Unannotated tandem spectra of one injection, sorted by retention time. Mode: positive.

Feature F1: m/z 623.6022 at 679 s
130.155, 89
185.154, 60
185.179, 61
207.099, 99
226.942, 60
243.938, 71
255.083, 66
300.199, 60
311.305, 71
319.232, 67
325.232, 77
362.929, 63
373.178, 79
401.945, 63
417.377, 70
419.123, 61
419.156, 73
420.893, 70
423.293, 61
455.322, 64
457.293, 59
458.068, 67
496.434, 71
509.294, 67
519.268, 100
522.386, 64
549.292, 71
552.346, 73
581.471, 90
581.576, 69
583.485, 61
592.384, 73
620.387, 60
620.756, 70
621.466, 87
621.917, 89

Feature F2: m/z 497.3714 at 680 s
158.966, 14
158.989, 8
173.074, 7
217.131, 7
226.951, 83
227.958, 13
242.281, 15
257.054, 8
261.169, 7
268.298, 7
275.117, 8
285.820, 8
294.938, 27
315.189, 7
321.201, 7
350.270, 7
361.369, 9
362.929, 21
369.187, 7
369.233, 9
430.910, 9
452.379, 8
452.486, 15
455.315, 39
456.317, 13
456.935, 7
457.320, 7
457.354, 11
463.273, 8
464.778, 11
494.422, 7
494.564, 100
495.303, 10
495.400, 9
495.568, 60
497.377, 8

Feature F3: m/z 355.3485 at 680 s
131.037, 73
140.134, 96
219.017, 100
309.103, 67
311.164, 81
313.330, 81
325.168, 79
353.268, 62

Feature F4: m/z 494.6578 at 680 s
127.036, 9
158.964, 20
167.108, 11
185.978, 8
222.981, 12
226.949, 100
237.078, 12
242.278, 15
252.885, 11
256.253, 8
270.987, 11
283.177, 10
298.309, 11
321.865, 11
338.363, 9
342.240, 11
362.916, 18
378.815, 8
393.213, 10
413.362, 11
425.132, 9
427.272, 11
452.482, 39
454.743, 8
455.308, 49
456.316, 17
462.246, 12
463.282, 11
464.242, 10
471.364, 11
477.301, 9
479.316, 12
490.440, 8
491.291, 14
491.547, 9
492.276, 18

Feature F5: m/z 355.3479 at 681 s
172.195, 69
187.051, 49
205.059, 59
207.121, 60
229.034, 60
274.018, 59
299.192, 48
300.143, 61
338.147, 63
353.196, 57
353.258, 100
353.356, 57

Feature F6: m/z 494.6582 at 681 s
90.974, 12
118.100, 17
120.992, 12
127.150, 13
158.961, 12
187.855, 10
189.084, 10
226.949, 100
254.294, 14
257.075, 11
269.286, 10
271.317, 12
294.939, 14
309.197, 11
310.840, 10
327.241, 10
362.922, 46
430.906, 24
437.249, 13
450.445, 10
452.476, 19
453.321, 10
453.482, 11
453.772, 10
455.311, 32
456.307, 9
456.321, 12
462.360, 12
463.282, 18
463.799, 13
471.804, 12
491.299, 14
492.301, 11
492.538, 12
494.661, 12

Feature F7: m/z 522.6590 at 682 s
102.091, 34
130.127, 48
141.113, 33
184.887, 36
218.154, 33
226.952, 30
243.124, 36
247.910, 41
252.870, 52
254.284, 35
270.278, 40
270.315, 48
282.307, 28
315.294, 28
336.130, 30
353.273, 32
375.167, 30
388.846, 40
405.262, 32
405.346, 32
453.923, 40
454.309, 31
455.313, 100
456.311, 24
485.797, 35
503.307, 36
507.555, 33
519.322, 31
519.373, 29
519.446, 33
519.545, 37
519.831, 33
520.349, 50
520.551, 47

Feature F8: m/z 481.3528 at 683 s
121.062, 17
149.097, 13
177.142, 15
185.130, 13
212.096, 14
218.917, 14
224.979, 17
242.917, 13
243.950, 14
255.292, 18
289.176, 17
305.246, 15
318.987, 23
335.245, 16
342.269, 15
344.910, 20
396.217, 16
413.265, 16
415.176, 14
417.328, 14
439.963, 18
441.293, 100
442.307, 12
442.339, 13
478.427, 17
478.502, 10
479.230, 15
479.288, 19
481.351, 15

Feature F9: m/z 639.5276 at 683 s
49.045, 29
122.095, 22
122.111, 32
158.963, 60
159.966, 21
165.011, 19
199.158, 21
209.119, 21
214.109, 21
223.096, 24
241.749, 24
283.265, 31
294.930, 19
311.301, 24
318.188, 28
329.242, 19
362.933, 27
385.396, 20
399.228, 23
417.482, 22
431.913, 25
469.340, 22
498.919, 23
499.902, 21
507.149, 23
553.304, 22
557.430, 25
569.314, 100
571.841, 19
577.240, 21
583.443, 26
607.354, 21
637.322, 30
637.363, 21
637.429, 41
637.519, 35

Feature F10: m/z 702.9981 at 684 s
104.942, 8
122.091, 8
147.116, 9
158.964, 28
184.884, 8
195.113, 10
197.975, 7
209.039, 9
226.950, 68
230.933, 9
258.923, 8
311.245, 9
355.282, 8
362.926, 32
363.922, 7
364.880, 7
388.851, 7
427.310, 8
430.913, 100
431.915, 19
461.387, 8
476.437, 10
498.897, 14
537.930, 7
566.464, 9
566.886, 27
570.320, 8
583.876, 7
627.322, 10
634.881, 9
661.454, 10
677.962, 7
698.098, 8
698.985, 11
699.614, 8
701.393, 12

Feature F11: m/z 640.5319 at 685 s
122.096, 67
136.112, 56
156.074, 73
158.960, 80
179.102, 61
189.082, 80
197.981, 71
226.952, 62
232.976, 67
283.254, 65
301.127, 58
303.150, 64
304.972, 74
311.290, 58
333.110, 61
371.167, 68
377.214, 68
379.912, 70
392.199, 67
394.872, 64
401.940, 56
402.947, 68
405.924, 58
409.287, 58
430.914, 65
469.942, 100
501.907, 62
569.326, 97
572.318, 82
576.906, 64
598.949, 55
606.889, 58
617.899, 65
618.379, 70
630.781, 74
637.510, 91

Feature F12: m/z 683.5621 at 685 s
133.017, 46
158.962, 56
175.974, 47
223.079, 43
225.146, 41
226.952, 39
228.130, 42
228.951, 45
235.165, 37
245.118, 45
247.134, 61
255.935, 37
257.114, 37
268.295, 53
268.973, 38
304.153, 41
304.878, 40
350.912, 48
362.922, 39
379.911, 39
391.794, 40
477.284, 36
498.919, 50
513.248, 44
604.338, 36
612.357, 46
613.324, 100
614.346, 45
621.505, 44
641.017, 38
641.460, 37
642.403, 39
679.466, 37
680.482, 37
681.452, 70
681.537, 37

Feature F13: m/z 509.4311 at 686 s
209.019, 14
224.183, 14
254.283, 14
256.289, 13
261.134, 13
282.312, 23
286.308, 23
296.333, 12
308.978, 17
371.151, 18
394.374, 17
426.804, 13
433.349, 14
439.271, 14
439.914, 12
441.298, 17
442.305, 16
449.257, 15
453.385, 15
466.506, 17
469.334, 31
470.335, 24
471.104, 13
471.348, 14
489.789, 12
493.548, 12
506.231, 13
506.571, 15
507.325, 100
507.562, 15
507.806, 70

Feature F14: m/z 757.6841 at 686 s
158.963, 39
159.966, 42
163.074, 40
200.952, 37
207.096, 36
226.951, 100
227.196, 49
251.189, 41
255.023, 32
255.932, 32
265.965, 32
270.987, 32
355.279, 33
362.922, 34
373.094, 39
388.869, 36
430.927, 38
469.314, 34
484.848, 32
507.593, 36
529.344, 35
613.332, 34
620.325, 33
641.440, 35
648.829, 47
657.336, 38
682.800, 35
690.392, 35
693.553, 36
749.508, 34
754.418, 34
754.521, 40
755.455, 89
755.530, 60
755.574, 51
755.646, 33

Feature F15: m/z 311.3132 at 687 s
94.065, 44
107.966, 75
121.157, 47
130.121, 45
158.966, 100
174.116, 47
175.051, 62
175.937, 44
223.097, 53
226.945, 49
233.064, 47
239.173, 54
246.122, 54
267.059, 53
309.130, 60
309.191, 41
309.238, 99
309.280, 44

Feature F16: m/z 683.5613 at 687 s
111.079, 58
146.023, 51
158.964, 56
194.159, 55
218.932, 53
226.906, 44
226.959, 99
245.112, 44
265.960, 42
289.140, 47
305.158, 47
331.946, 64
345.000, 59
349.181, 61
352.797, 42
354.354, 49
362.919, 44
410.133, 45
414.943, 55
424.789, 45
442.858, 43
456.843, 50
458.942, 42
469.251, 55
469.329, 43
589.420, 47
597.355, 48
613.344, 68
613.417, 44
635.325, 45
648.303, 58
679.536, 49
680.494, 68
681.416, 60
681.462, 100
681.531, 61

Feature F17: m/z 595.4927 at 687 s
121.113, 25
127.039, 24
151.126, 34
172.123, 27
173.077, 25
184.114, 31
184.886, 30
199.092, 24
226.951, 100
253.874, 24
254.297, 40
331.174, 27
334.205, 27
362.929, 39
368.290, 23
378.901, 23
382.275, 24
388.860, 30
430.911, 24
431.033, 27
436.482, 23
442.887, 28
455.343, 27
458.307, 25
461.922, 25
510.076, 27
514.806, 23
525.290, 90
526.292, 39
540.597, 24
549.442, 27
550.469, 28
551.786, 39
593.287, 37
593.356, 31
593.421, 50

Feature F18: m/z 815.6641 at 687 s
169.976, 45
226.951, 100
239.962, 45
242.942, 63
251.186, 59
291.195, 45
311.941, 44
317.114, 47
355.264, 51
362.968, 45
381.286, 48
385.233, 45
386.241, 61
388.854, 45
388.933, 45
391.251, 51
436.778, 59
438.922, 53
441.299, 44
442.297, 48
456.303, 45
468.782, 43
503.094, 46
512.380, 45
533.340, 45
545.903, 47
555.846, 43
604.329, 45
689.305, 49
702.870, 52
745.875, 44
770.203, 44
793.039, 51
812.633, 80
813.473, 67
813.692, 45

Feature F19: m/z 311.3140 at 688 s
107.973, 45
148.932, 49
158.967, 65
177.048, 50
179.018, 37
226.951, 34
243.942, 40
244.925, 41
259.117, 47
272.074, 42
309.127, 100
309.162, 41
309.237, 72

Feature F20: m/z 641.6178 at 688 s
108.076, 5
134.108, 4
197.971, 4
199.089, 4
200.113, 4
265.962, 4
283.267, 7
299.150, 5
304.974, 7
342.959, 4
366.979, 5
369.958, 6
371.218, 5
420.867, 4
436.891, 5
440.941, 4
491.871, 5
504.377, 5
513.327, 4
570.319, 5
583.470, 4
599.346, 4
605.402, 5
620.387, 5
628.451, 4
639.409, 100

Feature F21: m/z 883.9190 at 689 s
90.982, 8
136.041, 7
158.953, 8
175.956, 10
217.102, 7
226.951, 27
243.936, 9
265.118, 9
265.960, 9
323.103, 8
362.932, 14
416.972, 7
430.915, 9
438.509, 11
441.301, 12
452.292, 8
453.369, 100
454.375, 41
455.314, 22
455.380, 10
468.955, 7
469.328, 11
470.339, 11
471.345, 7
471.997, 7
474.937, 8
494.395, 7
505.404, 7
509.331, 8
525.329, 7
583.881, 8
636.940, 7
815.511, 12
880.440, 7
881.635, 9
882.041, 7

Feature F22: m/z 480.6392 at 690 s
122.100, 23
133.082, 21
141.164, 18
226.947, 19
228.271, 31
243.936, 20
256.290, 21
269.294, 19
297.167, 21
307.148, 18
349.095, 29
388.846, 18
400.368, 18
410.867, 29
411.101, 20
421.388, 18
441.299, 100
441.368, 19
442.293, 35
443.335, 23
477.299, 22
478.494, 21

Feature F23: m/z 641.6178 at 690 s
122.099, 8
158.962, 9
217.108, 5
218.138, 5
226.951, 9
244.125, 6
246.107, 5
255.242, 8
283.261, 5
291.272, 5
298.918, 5
300.987, 8
310.305, 5
311.291, 6
336.321, 5
362.198, 5
420.885, 6
459.799, 5
468.325, 5
482.284, 6
499.259, 4
544.221, 5
553.306, 5
555.480, 5
556.216, 5
557.244, 5
558.269, 5
573.748, 5
592.554, 4
597.359, 5
598.868, 5
608.371, 7
613.353, 5
638.371, 5
639.408, 100
639.870, 5

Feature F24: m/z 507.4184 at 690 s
129.987, 28
172.118, 27
199.086, 31
238.942, 37
240.159, 35
245.112, 28
245.134, 33
254.315, 31
256.305, 30
265.967, 33
268.172, 27
270.314, 30
282.309, 38
304.966, 33
312.285, 29
381.345, 26
418.130, 30
421.212, 49
422.242, 29
437.234, 100
438.229, 29
439.234, 31
441.299, 47
463.330, 27
465.393, 32
466.316, 27
469.326, 38
475.296, 26
499.984, 31
504.361, 28
504.821, 30
505.315, 71
505.429, 28
505.507, 56

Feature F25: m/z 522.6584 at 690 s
144.077, 33
184.890, 26
186.889, 31
216.144, 36
226.951, 34
240.273, 41
250.880, 29
254.282, 33
270.281, 55
282.313, 44
284.299, 33
285.286, 31
286.302, 28
289.899, 26
297.331, 29
298.251, 36
322.330, 26
351.199, 28
385.198, 34
389.345, 27
409.332, 28
436.507, 31
440.979, 27
442.317, 29
456.328, 36
478.412, 32
479.439, 43
481.336, 26
484.362, 27
485.111, 29
501.306, 32
503.286, 34
506.568, 26
520.343, 26
520.582, 100
520.828, 29

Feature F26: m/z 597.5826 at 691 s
90.976, 16
151.132, 9
158.962, 29
186.989, 7
192.115, 7
215.083, 7
218.911, 8
226.951, 16
233.076, 7
243.838, 10
282.271, 7
294.930, 14
295.935, 8
325.057, 7
333.244, 8
335.252, 7
362.927, 15
369.238, 7
387.958, 7
396.339, 7
410.176, 7
417.299, 7
430.912, 16
461.027, 7
463.281, 8
465.244, 8
492.546, 8
510.554, 8
511.218, 8
521.225, 9
563.389, 10
564.447, 10
593.269, 7
594.656, 16
595.378, 100
595.467, 18

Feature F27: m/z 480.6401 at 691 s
127.148, 37
134.995, 39
141.163, 28
167.137, 38
235.253, 29
276.941, 29
284.331, 27
290.179, 40
297.097, 27
297.152, 27
301.006, 41
316.847, 26
354.798, 29
395.136, 31
413.233, 38
416.109, 41
427.186, 30
439.300, 28
441.296, 100
442.300, 54
443.354, 39
448.329, 30
466.938, 33
473.405, 27
474.293, 28
477.214, 32
477.249, 34
477.313, 25
477.770, 30
478.218, 40
478.297, 67
478.485, 29

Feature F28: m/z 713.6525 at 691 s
129.987, 30
158.960, 31
217.078, 31
226.948, 59
227.049, 29
242.923, 30
255.248, 31
265.963, 34
270.987, 31
271.085, 29
273.202, 31
294.930, 34
305.010, 42
310.662, 30
339.066, 34
350.989, 34
362.917, 34
388.837, 36
412.917, 37
425.263, 32
442.337, 38
497.263, 30
513.334, 37
514.339, 40
515.350, 32
573.470, 30
613.144, 34
641.580, 34
645.497, 32
646.346, 39
667.467, 35
697.508, 37
709.446, 30
711.427, 100
711.753, 34
713.649, 35

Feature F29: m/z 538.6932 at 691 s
129.993, 19
158.965, 21
172.115, 17
200.953, 21
254.292, 23
265.964, 100
268.288, 17
269.303, 19
281.050, 17
284.292, 36
286.308, 18
318.788, 19
336.930, 33
363.786, 17
371.162, 20
379.132, 21
396.161, 21
400.912, 18
401.943, 19
404.062, 18
404.940, 24
439.199, 20
458.945, 22
469.325, 25
470.345, 25
482.540, 19
489.796, 24
507.301, 20
507.821, 23
520.585, 36
521.578, 31
523.481, 24
524.337, 24
536.312, 22
536.572, 66
536.836, 20

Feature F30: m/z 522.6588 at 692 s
133.081, 20
142.058, 22
177.116, 25
184.886, 26
217.081, 22
220.131, 24
226.944, 26
252.874, 42
254.284, 21
270.311, 35
272.299, 24
279.081, 26
282.318, 24
283.314, 27
317.893, 21
320.864, 43
327.367, 24
363.254, 26
369.351, 27
388.844, 55
455.317, 70
464.254, 20
464.541, 23
464.739, 23
478.440, 24
483.340, 23
485.285, 25
494.516, 20
499.382, 32
506.569, 21
519.412, 28
520.584, 100
520.631, 22
520.821, 21

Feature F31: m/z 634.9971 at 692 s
91.003, 13
129.984, 9
158.963, 61
209.108, 10
226.951, 100
228.957, 9
243.115, 11
265.966, 10
283.262, 12
294.936, 11
297.900, 12
301.227, 14
309.275, 10
355.289, 10
362.929, 85
364.929, 10
384.272, 12
430.912, 61
431.914, 9
432.930, 9
434.326, 10
496.549, 10
498.908, 12
500.904, 20
500.951, 12
501.247, 10
549.267, 9
551.835, 12
553.299, 9
569.318, 19
571.304, 10
586.480, 9
589.413, 10
631.500, 10
633.375, 13
633.443, 18

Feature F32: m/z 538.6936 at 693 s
122.095, 35
129.988, 34
155.032, 20
185.886, 24
195.133, 21
200.861, 24
200.940, 21
226.948, 25
252.879, 29
256.285, 20
265.956, 54
267.966, 24
268.927, 23
268.953, 27
284.290, 29
286.316, 30
318.795, 21
336.924, 21
337.131, 21
453.169, 19
453.796, 23
469.245, 19
469.302, 23
471.213, 20
473.184, 19
474.189, 20
506.898, 20
507.306, 23
518.898, 20
520.576, 38
522.494, 20
533.269, 20
535.311, 36
535.377, 20
536.574, 100
536.698, 21

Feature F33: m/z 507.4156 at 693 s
108.082, 44
121.104, 37
183.102, 36
214.080, 34
217.107, 38
219.123, 36
227.916, 42
232.897, 44
256.298, 37
257.299, 37
265.963, 44
285.342, 35
304.986, 49
305.970, 36
313.111, 44
336.255, 40
336.926, 45
367.419, 49
437.237, 89
441.301, 65
458.323, 36
459.212, 39
465.408, 38
469.329, 98
473.990, 42
474.315, 57
487.822, 37
492.546, 52
493.547, 37
504.519, 100
504.814, 34
505.192, 38
505.231, 38
505.262, 67
505.538, 36

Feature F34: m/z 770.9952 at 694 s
122.093, 13
143.125, 7
158.963, 43
158.986, 7
172.115, 10
197.978, 9
226.950, 100
227.959, 9
228.957, 7
230.930, 9
253.876, 11
265.961, 12
335.183, 8
345.006, 8
362.926, 44
368.327, 8
430.914, 30
469.915, 12
498.898, 28
499.889, 9
566.888, 39
568.889, 7
596.803, 7
600.620, 8
608.870, 11
632.530, 8
634.872, 19
635.869, 11
687.496, 7
701.418, 7
705.487, 7
707.862, 8
767.607, 9
768.467, 10
769.002, 8
769.478, 14

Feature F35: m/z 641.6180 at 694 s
108.080, 6
122.100, 8
123.104, 8
158.966, 5
165.013, 6
191.002, 6
195.091, 6
200.176, 6
213.068, 6
226.945, 11
227.967, 6
243.938, 6
255.231, 6
265.097, 7
265.956, 6
329.145, 6
338.140, 6
375.206, 6
377.982, 6
394.836, 6
433.236, 6
436.069, 6
477.209, 8
504.955, 6
506.163, 6
554.273, 6
565.445, 7
582.376, 6
597.250, 6
599.504, 6
600.483, 7
602.821, 7
607.422, 6
609.489, 7
638.393, 6
639.402, 100

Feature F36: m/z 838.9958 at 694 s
79.979, 6
173.126, 5
226.949, 100
227.961, 6
265.967, 10
300.985, 5
354.910, 5
361.883, 5
362.928, 11
388.856, 5
430.910, 15
431.936, 5
437.175, 5
441.293, 7
469.952, 5
469.987, 5
481.806, 5
498.898, 11
517.403, 5
526.289, 6
541.340, 5
542.433, 5
566.037, 7
566.889, 10
567.886, 9
568.887, 5
588.269, 5
605.898, 6
616.924, 6
634.868, 7
640.180, 5
649.482, 5
702.858, 21
770.862, 6
771.479, 9
772.499, 7

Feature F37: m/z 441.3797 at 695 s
112.054, 10
149.026, 9
186.220, 7
214.258, 9
217.102, 8
226.951, 8
245.089, 7
259.083, 10
265.953, 8
275.113, 7
297.337, 7
304.975, 6
325.968, 7
327.759, 7
367.003, 7
371.161, 12
394.957, 8
395.361, 7
399.229, 9
401.261, 7
422.391, 7
438.115, 7
438.236, 16
438.502, 100
438.799, 8
439.235, 13
439.284, 10
439.345, 6
439.506, 65

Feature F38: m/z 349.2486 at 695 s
102.142, 57
244.186, 31
279.899, 29
305.124, 35
347.163, 100
347.211, 31

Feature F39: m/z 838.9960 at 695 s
158.962, 15
159.973, 11
207.955, 10
226.949, 100
251.163, 10
252.875, 10
257.181, 8
294.934, 16
305.145, 8
362.926, 35
393.188, 8
427.333, 9
430.910, 19
435.225, 8
441.296, 10
443.302, 8
469.322, 9
498.904, 13
499.937, 9
536.937, 8
566.888, 23
567.897, 11
568.899, 7
634.875, 37
702.867, 34
702.978, 9
703.869, 16
705.771, 8
770.844, 10
771.476, 12
771.855, 10
772.497, 10
805.562, 9
835.262, 8
835.616, 8
836.625, 8

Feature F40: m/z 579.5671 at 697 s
145.086, 65
167.031, 61
217.107, 51
226.945, 52
230.160, 78
254.284, 60
255.277, 56
256.250, 52
265.143, 51
265.962, 55
273.222, 55
282.305, 70
316.147, 60
337.292, 58
362.925, 61
367.290, 55
375.951, 62
385.068, 53
389.151, 51
391.313, 52
467.360, 65
474.194, 49
492.552, 100
493.555, 48
536.570, 99
537.335, 49
539.491, 51
540.619, 62
541.419, 55
576.379, 55
576.608, 73
577.265, 49
577.313, 87
577.396, 79
577.528, 69
577.846, 52

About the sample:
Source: Cyanobacteria
Instrument: maXis
Preparation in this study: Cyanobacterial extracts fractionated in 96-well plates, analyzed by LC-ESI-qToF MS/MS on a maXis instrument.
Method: LC-ESI-qToF MS/MS, maXis
Dataset: Cyanobacteria
